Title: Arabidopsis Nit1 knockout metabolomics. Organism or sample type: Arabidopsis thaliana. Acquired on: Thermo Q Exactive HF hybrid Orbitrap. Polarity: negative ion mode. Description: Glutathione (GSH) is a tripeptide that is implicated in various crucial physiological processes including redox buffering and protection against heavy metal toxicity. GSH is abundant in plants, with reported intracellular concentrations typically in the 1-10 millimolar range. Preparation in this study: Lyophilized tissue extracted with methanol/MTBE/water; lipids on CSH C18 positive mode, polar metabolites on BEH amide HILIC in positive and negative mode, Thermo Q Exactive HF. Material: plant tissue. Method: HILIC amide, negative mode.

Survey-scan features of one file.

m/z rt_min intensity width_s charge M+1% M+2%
108.019 1.20 8.8e5 2 - - -
239.129 1.20 5.5e5 2 - - -
101.933 1.20 5.2e5 13 - - -
173.118 1.20 3.8e5 2 - - -
189.857 1.20 3.5e5 2 - - -
270.208 1.21 2.0e6 2 - - -
171.066 1.21 5.9e5 2 - - -
151.039 1.21 3.5e5 1 - - -
327.933 1.21 9.4e5 2 - - -
334.094 1.21 7.2e5 2 - - -
243.160 1.21 3.3e5 2 - - -
381.943 1.21 2.9e5 1 - - -
462.006 1.22 4.1e6 2 1 18 -
380.714 1.22 4.0e6 2 - - -
276.799 1.22 2.6e6 2 - - -
337.740 1.22 2.1e6 2 - - -
563.554 1.22 2.0e6 2 - - -
531.630 1.22 1.4e6 2 - - -
438.650 1.22 1.2e6 2 - - -
245.804 1.22 9.1e5 3 - - -
327.907 1.22 7.5e5 2 - - -
255.833 1.22 7.4e5 2 - - -
227.830 1.22 7.0e5 2 - - -
292.774 1.22 4.7e5 2 - - -
440.645 1.22 4.3e5 2 - - -
313.839 1.22 4.0e5 3 - - -
346.711 1.22 3.7e5 3 - - -
253.810 1.23 7.3e5 3 - - -
126.512 1.23 3.5e5 2 - - -
247.801 1.23 3.0e5 3 - - -
229.834 1.23 3.0e5 3 - - -
318.932 1.23 2.9e5 3 - - -
316.739 1.24 2.0e6 3 - - -
471.618 1.24 1.3e6 3 - - -
344.714 1.24 1.2e6 3 - - -
213.963 1.24 1.1e6 2 - - -
318.737 1.24 9.5e5 3 - - -
439.694 1.24 7.4e5 3 - - -
198.004 1.24 6.2e5 2 - - -
473.615 1.24 3.7e5 3 - - -
119.906 1.24 3.1e5 4 - - -
441.691 1.24 2.7e5 3 - - -
371.733 1.24 2.7e5 3 - - -
293.070 1.24 1.2e6 1 - - -
171.066 1.24 8.5e5 2 - - -
252.778 1.24 7.9e5 2 - - -
379.683 1.24 7.3e5 2 - - -
347.758 1.24 6.7e5 2 - - -
229.144 1.24 6.5e5 1 - - -
349.755 1.24 5.9e5 3 - - -
256.192 1.24 5.9e5 2 - - -
279.797 1.24 4.9e5 3 - - -
196.976 1.24 4.4e5 3 - - -
381.680 1.24 4.3e5 2 - - -
101.023 1.25 3.9e6 2 - - -
91.002 1.25 2.1e6 4 - - -
240.997 1.25 6.6e5 1 - - -
287.747 1.25 5.8e5 3 - - -
289.744 1.25 5.2e5 3 - - -
251.096 1.25 3.2e5 1 - - -
177.040 1.26 6.7e5 2 - - -
114.989 1.26 5.9e5 1 - - -
215.019 1.27 1.2e6 2 - - -
261.025 1.27 5.8e5 2 - - -
187.024 1.27 3.6e5 3 - - -
128.034 1.27 2.5e6 16 - - -
91.003 1.27 1.9e6 2 - - -
495.076 1.27 1.3e6 2 1 22 -
508.996 1.27 1.3e6 2 1 19 -
291.091 1.27 9.0e5 2 - - -
185.035 1.27 7.8e5 2 - - -
162.838 1.27 6.8e5 7 - - -
134.894 1.27 5.4e5 8 - - -
153.868 1.27 4.7e5 5 - - -
115.039 1.27 4.6e5 2 - - -
281.143 1.27 4.4e5 1 - - -
819.529 1.27 3.7e5 2 1 57 -
305.172 1.27 2.7e5 2 - - -
139.039 1.28 3.6e6 2 1 8 -
381.083 1.28 2.6e6 2 1 17 -
417.060 1.28 2.2e6 2 1 17 32
151.039 1.28 1.8e6 2 1 11 -
300.922 1.28 1.7e6 2 1 5 -
221.045 1.28 1.3e6 2 - - -
444.079 1.28 1.1e6 2 1 22 -
278.153 1.28 9.4e5 2 - - -
133.991 1.28 8.6e5 1 - - -
169.014 1.28 6.6e5 2 - - -
160.841 1.28 6.0e5 8 - - -
60.544 1.28 6.0e5 2 - - -
169.050 1.28 4.9e5 3 - - -
427.089 1.28 4.1e5 2 - - -
198.040 1.28 4.0e5 2 - - -
224.803 1.28 3.5e5 6 - - -
310.164 1.28 3.4e5 2 - - -
60.545 1.28 3.3e5 2 - - -
280.150 1.28 3.3e5 2 - - -
165.022 1.28 3.2e5 2 - - -
226.801 1.28 3.1e5 5 - - -
129.018 1.29 2.6e6 2 1 6 -
